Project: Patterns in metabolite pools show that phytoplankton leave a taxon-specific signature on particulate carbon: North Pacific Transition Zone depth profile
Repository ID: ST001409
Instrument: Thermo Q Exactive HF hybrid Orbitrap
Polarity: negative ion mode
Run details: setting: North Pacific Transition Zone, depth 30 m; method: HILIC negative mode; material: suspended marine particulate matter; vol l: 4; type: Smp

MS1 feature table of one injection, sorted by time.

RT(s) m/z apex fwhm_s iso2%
162 154.087 1.0e5 4 -
163 107.933 1.4e5 22 -
163 99.925 8.0e4 10 -
164 121.029 4.8e5 15 -
164 100.039 1.5e5 52 -
164 79.956 1.1e5 9 -
165 61.003 3.5e5 21 -
166 107.035 6.2e5 5 -
166 132.056 4.2e5 5 -
166 98.966 2.9e5 17 -
166 60.974 1.9e5 22 -
166 123.055 1.8e5 11 -
166 158.911 1.5e5 46 -
167 560.877 2.2e5 55 -
167 61.009 1.9e5 15 -
167 117.928 8.3e4 9 -
169 249.971 1.4e5 11 -
170 60.957 4.7e5 13 -
170 61.027 3.5e5 19 -
170 348.870 1.5e5 23 -
170 213.073 1.3e5 55 -
170 112.985 9.0e4 15 -
171 102.055 1.5e5 7 -
172 60.974 2.0e5 8 -
172 98.024 1.7e5 12 -
172 293.152 1.2e5 5 -
172 76.969 1.2e5 19 -
173 132.056 6.0e5 4 -
173 91.029 5.6e5 5 -
173 82.040 5.1e5 5 -
173 123.055 2.6e5 5 -
173 81.045 2.2e5 27 -
173 111.055 2.0e5 9 -
173 171.066 1.6e5 5 -
173 88.003 1.2e5 7 -
173 114.019 9.4e4 6 -
173 214.081 9.1e4 14 -
174 137.940 1.2e5 21 -
175 125.899 2.2e5 14 -
175 61.009 1.8e5 15 -
175 207.865 9.8e4 14 -
176 111.019 1.3e5 15 -
177 194.868 1.2e5 10 -
178 203.869 4.2e5 43 -
178 117.091 9.0e4 15 -
179 227.202 1.8e5 23 -
180 100.039 1.4e5 12 -
180 78.918 1.3e5 12 -
180 151.039 1.2e5 25 -
181 138.019 1.4e5 23 -
182 125.899 2.5e5 32 -
182 98.024 1.2e5 13 -
182 102.055 1.2e5 9 -
183 61.027 3.8e5 17 -
183 80.011 1.8e5 36 -
185 209.045 2.9e5 18 -
185 79.956 1.3e5 5 -
186 130.930 1.5e5 57 -
186 226.054 1.1e5 15 -
187 117.928 7.9e4 13 -
188 216.830 1.4e5 40 -
189 112.985 1.4e5 36 -
189 61.037 1.4e5 7 -
189 167.054 1.2e5 10 -
189 143.071 1.0e5 5 -
191 80.916 1.4e5 25 -
191 249.970 1.2e5 17 -
191 115.939 1.0e5 13 -
191 107.933 9.3e4 12 -
191 61.017 5.9e5 12 -
191 61.002 5.9e5 9 -
191 192.981 1.9e5 8 -
191 61.998 1.8e5 14 -
191 64.000 1.5e5 9 -
191 338.910 1.3e5 8 -
191 78.918 1.2e5 6 -
192 235.109 2.9e5 9 -
192 207.865 1.0e5 12 -
192 104.042 1.0e5 10 -
192 348.870 1.0e5 4 -
193 381.204 2.5e5 43 -
193 112.998 1.3e5 27 -
194 105.935 2.4e5 34 -
194 227.573 2.1e5 15 -
194 140.010 1.4e5 15 -
194 91.039 1.3e5 14 -
195 60.957 2.8e5 7 -
195 79.956 1.2e5 8 -
196 61.005 1.7e5 21 -
196 137.940 1.2e5 17 -
197 346.873 1.9e5 36 -
198 123.901 6.0e5 65 -
198 205.867 4.2e5 37 -
198 214.833 3.3e5 31 -
198 103.998 1.0e5 8 -
198 143.071 9.4e4 9 -
199 60.957 3.7e5 61 -
199 426.839 3.3e5 40 -
199 212.835 2.9e5 46 -
199 82.960 9.2e4 5 -
200 182.012 2.5e5 23 -
201 348.870 1.4e5 6 -
201 428.838 2.3e5 40 -
201 88.003 1.5e5 29 -
201 100.039 1.5e5 22 -
202 196.065 4.5e5 11 -
202 127.896 1.2e5 26 -
202 78.918 1.2e5 11 -
203 132.056 4.0e5 8 -
203 61.027 3.1e5 14 -
203 120.056 1.7e5 13 -
203 171.066 1.4e5 8 -
204 227.577 2.4e5 27 -
205 81.045 1.8e5 13 -
205 101.023 1.8e5 13 -
205 98.024 1.5e5 26 -
208 89.023 1.7e5 22 -
208 126.952 1.0e5 5 -
209 250.037 1.5e5 41 -
211 126.904 1.9e5 8 -
211 134.046 1.0e5 7 -
211 91.039 1.2e5 22 -
211 139.006 1.0e5 14 -
211 117.018 9.4e4 6 -
212 357.062 1.5e5 25 -
212 151.039 1.0e5 7 -
215 249.977 4.2e5 113 -
215 138.019 1.3e5 7 -
215 128.034 8.8e4 6 -
216 60.974 2.3e5 31 -
216 256.086 1.4e5 44 -
216 302.173 1.4e5 20 -
217 134.046 1.5e5 8 -
217 143.034 1.4e5 49 -
218 61.002 6.1e5 7 -
218 227.573 2.3e5 12 -
218 249.971 1.8e5 107 -
219 60.975 1.6e5 5 -
219 102.055 1.2e5 16 -
219 80.011 1.2e5 8 -
221 112.998 1.2e5 19 -
222 169.069 3.9e5 6 -
222 279.136 1.3e5 17 -
222 231.135 3.0e5 23 -
222 72.992 1.2e5 8 -
223 199.170 1.4e5 8 -
224 61.027 3.5e5 27 -
224 227.571 2.1e5 14 -
225 111.019 3.8e5 14 -
225 79.956 1.4e5 34 -
225 178.027 1.1e5 7 -
227 187.108 4.1e5 49 -
227 93.045 1.3e5 13 -
228 219.081 1.8e5 41 -
229 107.035 6.2e5 6 -
229 109.040 4.9e5 6 -
229 137.035 3.0e5 31 -
229 82.040 2.6e5 29 -
229 98.024 1.5e5 23 -
229 102.055 1.4e5 13 -
230 239.140 2.4e5 50 -
232 123.055 1.6e5 17 -
232 100.039 1.4e5 11 -
233 114.935 4.3e5 6 -
233 89.023 1.3e5 5 -
233 64.000 1.2e5 7 -
234 104.042 8.9e4 8 -
235 61.037 1.7e5 26 -
236 60.974 1.8e5 14 -
236 78.918 1.5e5 16 -
237 61.009 2.2e5 37 -
237 129.091 1.5e5 89 -
237 88.003 1.4e5 24 -
237 134.035 9.0e4 9 -
237 117.055 8.3e4 6 -
238 101.023 1.7e5 40 -
239 114.935 4.3e5 8 -
239 82.029 1.8e5 5 -
239 138.019 1.3e5 17 -
239 114.019 9.1e4 6 -
240 80.916 1.7e5 15 -
240 100.039 1.6e5 12 -
242 61.027 3.7e5 43 -
242 60.974 2.0e5 20 -
242 145.051 1.1e5 7 -
242 213.073 1.0e5 12 -
243 182.049 2.2e5 16 -
243 80.011 1.3e5 19 -
243 302.034 9.2e4 10 -
243 87.044 6.1e5 495 -
243 124.051 1.7e5 18 -
243 226.054 1.0e5 6 -
244 199.170 1.1e5 11 -
244 157.015 1.1e5 11 -
245 61.003 3.3e5 13 -
247 114.935 3.3e5 34 -
247 256.237 1.9e5 90 -
247 111.019 1.0e5 6 -
248 61.004 2.2e5 6 -
248 91.039 1.1e5 10 -
